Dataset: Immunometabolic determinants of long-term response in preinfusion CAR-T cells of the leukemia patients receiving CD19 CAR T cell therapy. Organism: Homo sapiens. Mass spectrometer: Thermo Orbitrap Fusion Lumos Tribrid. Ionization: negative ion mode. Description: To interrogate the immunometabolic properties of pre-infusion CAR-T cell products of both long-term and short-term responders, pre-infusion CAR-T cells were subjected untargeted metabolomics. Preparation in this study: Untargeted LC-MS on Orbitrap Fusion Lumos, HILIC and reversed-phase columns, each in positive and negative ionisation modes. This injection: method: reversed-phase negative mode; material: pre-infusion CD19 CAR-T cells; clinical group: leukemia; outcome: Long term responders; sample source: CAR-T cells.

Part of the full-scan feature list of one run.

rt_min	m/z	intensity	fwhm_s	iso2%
0.04	421.7975	3.6e5	2	-
0.04	476.7766	3.6e5	12	-
0.04	406.7937	3.3e5	2	-
0.04	144.9435	3.0e5	18	-
0.04	349.8674	2.9e5	15	-
0.04	306.8689	2.8e5	2	-
0.04	340.8551	2.7e5	17	-
0.04	558.7165	2.6e5	6	28
0.04	187.9422	2.6e5	3	-
0.04	486.7866	2.5e5	6	-
0.04	280.8691	2.4e5	3	-
0.04	224.9091	2.2e5	2	-
0.04	362.8759	2.1e5	2	-
0.04	325.8543	2.1e5	2	-
0.04	622.7073	2.1e5	10	-
0.04	163.9291	2.0e5	2	-
0.04	386.8417	1.9e5	11	-
0.04	292.8693	1.9e5	6	-
0.04	698.6547	1.7e5	2	-
0.04	499.7814	1.6e5	2	-
0.04	699.6514	1.6e5	2	-
0.04	202.4758	1.5e5	2	-
0.04	479.7914	1.4e5	4	-
0.04	201.3519	1.2e5	2	-
0.04	240.9110	1.1e5	2	-
0.04	324.8465	1.1e5	2	-
0.04	628.7209	1.1e5	2	-
0.04	202.8095	1.1e5	2	-
0.04	103.9204	1.0e5	3	-
0.04	306.8594	9.0e4	2	-
0.04	310.8648	8.6e4	6	-
0.04	351.8542	8.1e4	2	-
0.04	229.9163	7.9e4	3	-
0.04	425.7795	7.8e4	2	-
0.04	307.8661	7.6e4	2	-
0.04	478.7777	7.5e4	13	-
0.04	412.7854	7.2e4	2	-
0.04	630.7212	6.7e4	2	-
0.04	355.8503	6.6e4	2	-
0.04	202.1185	6.6e4	1	-
